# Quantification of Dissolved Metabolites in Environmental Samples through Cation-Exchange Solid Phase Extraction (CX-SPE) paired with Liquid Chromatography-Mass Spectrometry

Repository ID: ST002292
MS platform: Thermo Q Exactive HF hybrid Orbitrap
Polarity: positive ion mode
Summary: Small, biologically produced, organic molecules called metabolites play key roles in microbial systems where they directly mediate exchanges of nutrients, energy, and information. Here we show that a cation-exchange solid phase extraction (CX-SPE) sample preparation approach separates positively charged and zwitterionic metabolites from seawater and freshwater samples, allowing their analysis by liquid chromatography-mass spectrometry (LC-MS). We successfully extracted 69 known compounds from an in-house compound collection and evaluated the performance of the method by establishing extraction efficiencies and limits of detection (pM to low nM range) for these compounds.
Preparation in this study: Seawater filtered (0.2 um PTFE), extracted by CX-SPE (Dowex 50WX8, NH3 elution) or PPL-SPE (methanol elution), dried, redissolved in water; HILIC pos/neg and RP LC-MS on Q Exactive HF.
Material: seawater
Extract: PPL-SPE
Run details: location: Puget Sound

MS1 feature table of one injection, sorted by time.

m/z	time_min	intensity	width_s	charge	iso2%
337.164	1.72	1.0e5	24	-	-
329.171	1.72	9.4e4	25	-	-
311.149	1.72	9.2e4	22	-	-
339.192	1.72	8.2e4	19	-	-
359.180	1.72	8.0e4	42	-	-
263.128	1.72	7.8e4	18	-	-
417.222	1.72	7.4e4	18	-	-
309.133	1.72	7.2e4	18	-	-
353.159	1.72	7.1e4	23	-	-
219.102	1.72	7.0e4	9	-	-
422.216	1.72	6.9e4	18	-	-
424.232	1.72	6.5e4	35	-	-
406.207	1.72	6.5e4	14	-	-
351.180	1.72	6.4e4	10	-	-
438.212	1.72	6.3e4	23	-	-
367.186	1.72	6.1e4	8	-	-
397.233	1.72	5.9e4	18	-	-
288.144	1.74	1.7e5	24	-	-
248.149	1.74	1.6e5	15	-	-
221.117	1.74	1.5e5	19	-	-
178.123	1.74	1.5e5	243	-	-
362.181	1.74	1.4e5	21	-	-
306.191	1.74	1.4e5	11	-	-
237.112	1.74	1.2e5	19	-	-
340.175	1.74	1.2e5	30	-	-
396.201	1.74	1.1e5	34	-	-
380.206	1.74	1.0e5	25	-	-
278.160	1.74	1.0e5	10	-	-
245.138	1.74	9.6e4	11	-	-
205.122	1.74	9.5e4	24	-	-
220.133	1.74	9.2e4	9	-	-
370.222	1.74	9.0e4	31	-	-
297.133	1.74	8.9e4	27	-	-
250.144	1.74	6.4e4	12	-	-
385.196	1.74	6.2e4	25	-	-
149.132	1.74	6.2e4	15	-	-
186.149	1.74	6.0e4	4	-	-
189.091	1.74	5.5e4	16	-	-
270.191	1.75	1.6e5	6	-	-
161.096	1.75	1.2e5	23	-	-
253.165	1.75	1.2e5	7	-	-
298.165	1.75	1.1e5	25	-	-
375.212	1.75	1.0e5	16	-	-
390.248	1.75	1.0e5	19	-	-
477.310	1.75	1.0e5	10	-	-
313.165	1.75	9.4e4	18	-	-
334.222	1.75	9.2e4	14	-	-
403.207	1.75	8.4e4	12	-	-
310.165	1.75	7.9e4	26	-	-
259.118	1.75	7.2e4	12	-	-
282.170	1.75	7.0e4	9	-	-
440.228	1.75	6.8e4	19	-	-
315.156	1.75	6.0e4	9	-	-
210.134	1.77	1.3e5	7	-	-
271.117	1.77	6.7e4	23	-	-
325.176	1.77	5.6e4	6	-	-
273.181	1.79	1.6e5	12	-	-
287.149	1.79	1.4e5	10	-	-
181.101	1.79	1.4e5	12	-	-
403.244	1.79	1.3e5	14	-	-
317.207	1.79	8.1e4	27	-	-
412.232	1.79	6.5e4	40	-	-
332.243	1.79	6.3e4	5	-	-
304.212	1.80	1.7e5	24	-	-
209.138	1.80	1.3e5	7	-	-
179.064	1.80	1.0e5	9	-	-
106.065	1.80	1.0e5	15	-	-
265.155	1.80	8.0e4	9	-	-
99.092	1.80	7.7e4	26	-	-
197.173	1.80	7.3e4	9	-	-
349.205	1.80	7.1e4	7	-	-
236.128	1.80	6.0e4	19	-	-
89.108	1.80	5.9e4	28	-	-
180.138	1.80	5.6e4	9	-	-
252.144	1.80	5.6e4	5	-	-
172.133	1.82	1.8e5	9	-	-
248.113	1.82	1.8e5	6	-	-
365.207	1.82	1.2e5	130	-	-
208.133	1.82	1.1e5	14	-	-
213.094	1.82	8.5e4	7	-	-
265.164	1.82	7.7e4	8	-	-
286.129	1.82	6.3e4	6	-	-
358.208	1.82	5.9e4	4	-	-
381.202	1.82	5.3e4	11	-	-
158.096	1.83	1.3e5	10	-	-
289.176	1.83	9.6e4	7	-	-
267.180	1.83	4.6e4	4	-	-
238.201	1.85	1.8e5	7	-	-
117.091	1.85	1.7e5	9	-	-
210.170	1.85	1.3e5	7	-	-
136.076	1.85	1.2e5	12	-	-
116.107	1.85	1.1e5	16	-	-
173.117	1.85	1.0e5	9	-	-
166.123	1.85	8.4e4	14	-	-
275.160	1.85	7.8e4	5	-	-
534.312	1.85	7.0e4	9	-	-
276.217	1.85	6.3e4	12	-	-
239.090	1.85	5.6e4	8	-	-
320.207	1.86	1.8e5	19	-	-
184.060	1.86	9.7e4	4	-	-
212.164	1.86	9.4e4	9	-	-
179.082	1.86	9.2e4	9	-	-
371.229	1.86	8.4e4	9	-	-
152.128	1.86	7.3e4	4	-	-
223.154	1.86	5.7e4	4	-	-
490.286	1.88	1.2e5	11	-	-
314.180	1.88	9.5e4	7	-	-
212.033	1.88	4.9e4	18	-	-
270.134	1.88	4.7e4	9	-	-
134.090	1.90	7.5e4	9	-	-
144.081	1.91	1.7e5	9	-	-
158.118	1.91	1.6e5	9	-	-
122.060	1.91	4.2e4	14	-	-
193.133	1.93	8.5e4	29	-	-
309.133	1.93	4.5e4	11	-	-
152.107	1.94	1.7e5	12	-	-
122.071	1.94	5.3e4	20	-	-
125.060	1.96	1.6e5	9	-	-
328.233	1.96	1.1e5	8	-	-
333.201	1.96	8.5e4	12	-	-
147.080	1.96	7.5e4	35	-	-
235.118	1.96	6.3e4	5	-	-
94.066	1.97	1.8e5	15	-	-
130.065	1.97	1.7e5	8	-	-
154.050	1.97	1.1e5	7	-	-
347.181	1.97	1.1e5	15	-	-
361.196	1.97	1.0e5	21	-	-
269.035	1.97	8.4e4	28	-	-
248.185	1.97	7.8e4	12	-	-
209.138	1.97	7.2e4	5	-	-
154.123	1.97	6.9e4	15	-	-
117.114	1.97	5.2e4	16	-	-
222.149	1.97	4.3e4	5	-	-
298.176	1.97	4.3e4	16	-	-
325.176	1.97	4.1e4	8	-	-
140.107	1.99	8.4e4	31	-	-
143.107	1.99	6.6e4	6	-	-
385.196	2.01	4.1e4	10	-	-
162.009	2.02	6.5e4	27	-	-
432.238	2.02	4.1e4	12	-	-
280.155	2.02	4.1e4	11	-	-
144.102	2.04	1.5e5	7	-	-
296.170	2.04	1.2e5	13	-	-
153.102	2.04	8.1e4	16	-	-
217.155	2.04	8.1e4	9	-	-
322.222	2.04	7.9e4	9	-	-
310.045	2.04	6.4e4	22	-	-
341.104	2.04	5.4e4	21	-	-
405.053	2.04	5.1e4	13	-	-
126.066	2.04	4.9e4	19	-	-
143.082	2.04	4.7e4	4	-	-
153.055	2.04	4.6e4	4	-	-
288.290	2.04	4.4e4	10	-	-
320.134	2.04	4.2e4	5	-	-
205.122	2.04	3.5e4	8	-	-
164.107	2.05	1.3e5	13	-	-
195.113	2.05	9.5e4	12	-	-
319.186	2.05	5.2e4	4	-	-
93.045	2.05	4.2e4	12	-	-
118.123	2.05	4.1e4	10	-	-
151.087	2.07	8.7e4	27	-	-
223.977	2.07	5.2e4	21	-	-
198.149	2.08	1.2e5	8	-	-
191.092	2.08	8.3e4	5	-	-
216.159	2.08	6.4e4	4	-	-
397.974	2.08	4.5e4	10	-	-
211.097	2.10	1.3e5	12	-	-
144.048	2.10	1.0e5	5	-	-
87.092	2.10	8.1e4	27	-	-
179.118	2.10	6.2e4	17	-	-
181.133	2.10	4.5e4	7	-	-
359.228	2.10	3.9e4	5	-	-
287.160	2.12	1.7e5	9	-	-
227.091	2.12	1.3e5	9	-	-
229.107	2.12	1.2e5	15	-	-
128.107	2.12	1.0e5	18	-	-
96.081	2.12	9.7e4	16	-	-
107.061	2.12	6.1e4	12	-	-
456.027	2.12	5.4e4	13	-	-
136.087	2.12	4.7e4	16	-	-
251.991	2.12	4.6e4	15	-	-
275.168	2.12	4.6e4	4	-	-
150.103	2.12	4.5e4	16	-	-
155.118	2.12	4.3e4	6	-	-
249.123	2.13	1.6e5	17	-	-
105.045	2.13	1.5e5	154	-	-
134.071	2.13	1.1e5	8	-	-
382.130	2.13	1.0e5	29	-	-
269.100	2.13	1.0e5	10	-	-
340.259	2.13	9.9e4	10	-	-
453.343	2.13	8.3e4	15	-	-
353.936	2.13	7.4e4	29	-	-
305.170	2.13	7.1e4	5	-	-
69.045	2.13	6.5e4	20	-	-
84.064	2.13	6.1e4	27	-	-
139.123	2.13	5.8e4	27	-	-
431.014	2.13	5.4e4	19	-	-
65.027	2.13	4.9e4	13	-	-
116.071	2.13	4.6e4	7	-	-
292.014	2.13	4.3e4	12	-	-
160.076	2.15	1.4e5	8	-	-
340.083	2.15	1.3e5	30	-	-
126.091	2.15	1.1e5	25	-	-
107.071	2.15	7.4e4	15	-	-
152.082	2.15	7.4e4	13	-	-
177.102	2.15	6.4e4	14	-	-
103.087	2.15	5.8e4	4	-	-
91.051	2.15	4.5e4	6	-	-
429.279	2.15	4.4e4	6	-	-
431.385	2.15	4.2e4	11	-	-
163.098	2.15	4.1e4	12	-	-
220.118	2.16	1.0e5	13	-	-
71.061	2.16	4.6e4	8	-	-
295.165	2.18	1.1e5	13	-	-
162.091	2.18	5.4e4	18	-	-
158.081	2.20	1.2e5	10	-	-
137.071	2.20	9.4e4	8	-	-
142.043	2.20	7.6e4	5	-	-
141.091	2.21	1.7e5	6	-	-
181.026	2.21	1.5e5	5	-	-
341.181	2.21	1.0e5	6	-	-
230.139	2.23	1.8e5	6	-	-
227.128	2.23	1.7e5	6	-	-
245.138	2.23	1.4e5	5	-	-
209.117	2.23	1.2e5	5	-	-
139.087	2.23	1.2e5	14	-	-
112.076	2.23	1.2e5	27	-	-
165.102	2.23	1.1e5	29	-	-
218.102	2.23	1.1e5	7	-	-
163.087	2.23	9.4e4	11	-	-
148.076	2.23	9.3e4	5	-	-
254.139	2.23	9.2e4	9	-	-
229.154	2.23	8.8e4	13	-	-
376.197	2.23	8.1e4	9	-	-
255.084	2.23	7.4e4	5	-	-
213.076	2.23	7.2e4	11	-	-
343.186	2.23	5.6e4	7	-	-
371.181	2.23	5.6e4	9	-	-
356.170	2.24	1.9e5	6	-	-
181.086	2.24	1.9e5	6	-	-
370.186	2.24	1.9e5	6	-	-
120.081	2.24	1.8e5	5	-	-
318.155	2.24	1.8e5	9	-	-
216.123	2.24	1.8e5	6	-	-
291.134	2.24	1.7e5	6	-	-
195.113	2.24	1.7e5	6	-	-
111.044	2.24	1.7e5	7	-	-
200.128	2.24	1.7e5	6	-	-
238.108	2.24	1.7e5	5	-	-
182.081	2.24	1.7e5	6	-	-
309.144	2.24	1.7e5	6	-	-
225.123	2.24	1.7e5	8	-	-
213.112	2.24	1.7e5	5	-	-
280.175	2.24	1.6e5	5	-	-
292.139	2.24	1.6e5	15	-	-
241.107	2.24	1.6e5	6	-	-
330.155	2.24	1.6e5	6	-	-
297.145	2.24	1.6e5	5	-	-
172.097	2.24	1.6e5	6	-	-
412.196	2.24	1.6e5	6	-	-
295.129	2.24	1.5e5	5	-	-
211.108	2.24	1.5e5	7	-	-
306.191	2.24	1.5e5	6	-	-
358.187	2.24	1.5e5	7	-	-
344.170	2.24	1.5e5	7	-	-
265.118	2.24	1.5e5	6	-	-
386.181	2.24	1.5e5	6	-	-
231.123	2.24	1.5e5	5	-	-
264.123	2.24	1.5e5	5	-	-
243.134	2.24	1.5e5	7	-	-
307.129	2.24	1.5e5	5	-	-
255.134	2.24	1.4e5	5	-	-
240.123	2.24	1.4e5	6	-	-
185.117	2.24	1.4e5	4	-	-
384.201	2.24	1.4e5	8	-	-
368.170	2.24	1.4e5	6	-	-
167.070	2.24	1.4e5	6	-	-
300.144	2.24	1.4e5	9	-	-
274.128	2.24	1.4e5	6	-	-
325.139	2.24	1.4e5	6	-	-
253.118	2.24	1.4e5	6	-	-
224.128	2.24	1.4e5	6	-	-
342.155	2.24	1.4e5	6	-	-
195.102	2.24	1.4e5	6	-	-
312.144	2.24	1.4e5	6	-	-
86.097	2.24	1.4e5	7	-	-
372.202	2.24	1.3e5	7	-	-
224.092	2.24	1.3e5	6	-	-
149.096	2.24	1.3e5	4	-	-
202.107	2.24	1.3e5	6	-	-
208.097	2.24	1.3e5	11	-	-
283.129	2.24	1.3e5	5	-	-
184.133	2.24	1.3e5	4	-	-
304.139	2.24	1.3e5	8	-	-
221.092	2.24	1.3e5	5	-	-
322.149	2.24	1.3e5	4	-	-
258.134	2.24	1.3e5	6	-	-
326.160	2.24	1.3e5	6	-	-
277.118	2.24	1.3e5	6	-	-
250.107	2.24	1.3e5	6	-	-
398.180	2.24	1.3e5	7	-	-
348.165	2.24	1.3e5	8	-	-
154.086	2.24	1.3e5	24	-	-
252.123	2.24	1.2e5	6	-	-
398.216	2.24	1.2e5	8	-	-
414.212	2.24	1.2e5	6	-	-
235.108	2.24	1.2e5	9	-	-
174.112	2.24	1.2e5	5	-	-
268.118	2.24	1.2e5	5	-	-
140.071	2.24	1.2e5	9	-	-
321.145	2.24	1.2e5	6	-	-
121.065	2.24	1.2e5	6	-	-
241.118	2.24	1.2e5	8	-	-
253.107	2.24	1.2e5	5	-	-
328.139	2.24	1.1e5	7	-	-
164.071	2.24	1.1e5	5	-	-
382.186	2.24	1.1e5	7	-	-
193.097	2.24	1.1e5	6	-	-
316.139	2.24	1.1e5	7	-	-
372.165	2.24	1.1e5	7	-	-
244.118	2.24	1.1e5	9	-	-
428.191	2.24	1.1e5	5	-	-
236.128	2.24	1.1e5	5	-	-
106.065	2.24	1.1e5	6	-	-
298.128	2.24	1.1e5	6	-	-
374.181	2.24	1.1e5	7	-	-
188.092	2.24	1.1e5	4	-	-
323.124	2.24	1.1e5	6	-	-
303.191	2.24	1.1e5	6	-	-
266.139	2.24	1.0e5	6	-	-
256.118	2.24	1.0e5	6	-	-
239.090	2.24	1.0e5	7	-	-
284.149	2.24	1.0e5	7	-	-
140.034	2.24	1.0e5	4	-	-
296.149	2.24	1.0e5	8	-	-
334.150	2.24	1.0e5	11	-	-
339.155	2.24	1.0e5	6	-	-
324.144	2.24	1.0e5	7	-	-
282.134	2.24	1.0e5	6	-	-
364.197	2.24	1.0e5	7	-	-
214.107	2.24	1.0e5	5	-	-
299.160	2.24	1.0e5	7	-	-
327.155	2.24	9.9e4	8	-	-
251.139	2.24	9.9e4	8	-	-
263.139	2.24	9.8e4	12	-	-
239.102	2.24	9.8e4	7	-	-
358.150	2.24	9.8e4	10	-	-
192.102	2.24	9.8e4	8	-	-
280.118	2.24	9.7e4	7	-	-
265.154	2.24	9.6e4	10	-	-
285.144	2.24	9.6e4	6	-	-
350.181	2.24	9.5e4	5	-	-
195.076	2.24	9.5e4	15	-	-
305.149	2.24	9.5e4	8	-	-
178.086	2.24	9.4e4	14	-	-
191.107	2.24	9.2e4	4	-	-
319.129	2.24	9.1e4	4	-	-
414.176	2.24	9.1e4	7	-	-
179.070	2.24	9.0e4	6	-	-
98.060	2.24	9.0e4	13	-	-
308.149	2.24	9.0e4	6	-	-
410.180	2.24	9.0e4	7	-	-
336.166	2.24	8.9e4	7	-	-
209.128	2.24	8.9e4	23	-	-
384.165	2.24	8.8e4	8	-	-
180.065	2.24	8.8e4	4	-	-
254.102	2.24	8.7e4	6	-	-
370.150	2.24	8.7e4	9	-	-
182.118	2.24	8.7e4	32	-	-
311.149	2.24	8.7e4	6	-	-
426.211	2.24	8.6e4	9	-	-
221.128	2.24	8.5e4	7	-	-
220.097	2.24	8.4e4	4	-	-
402.176	2.24	8.4e4	8	-	-
440.228	2.24	8.4e4	4	-	-
416.192	2.24	8.4e4	4	-	-
286.129	2.24	8.4e4	22	-	-
402.212	2.24	8.3e4	9	-	-
170.081	2.24	8.3e4	7	-	-
354.155	2.24	8.3e4	11	-	-
270.134	2.24	8.2e4	11	-	-
294.134	2.24	8.1e4	12	-	-
207.113	2.24	8.1e4	13	-	-
329.171	2.24	8.1e4	9	-	-
340.139	2.24	8.0e4	4	-	-
411.212	2.24	8.0e4	12	-	-
300.192	2.24	7.9e4	8	-	-
338.160	2.24	7.8e4	16	-	-
396.165	2.24	7.8e4	12	-	-
353.159	2.24	7.7e4	9	-	-
191.081	2.24	7.7e4	13	-	-
366.191	2.24	7.6e4	5	-	-
214.143	2.24	7.6e4	18	-	-
256.154	2.24	7.6e4	8	-	-
193.086	2.24	7.2e4	34	-	-
269.149	2.24	7.2e4	12	-	-
185.129	2.24	7.2e4	11	-	-
313.140	2.24	7.0e4	4	-	-
283.165	2.24	6.9e4	9	-	-
239.128	2.24	6.9e4	8	-	-
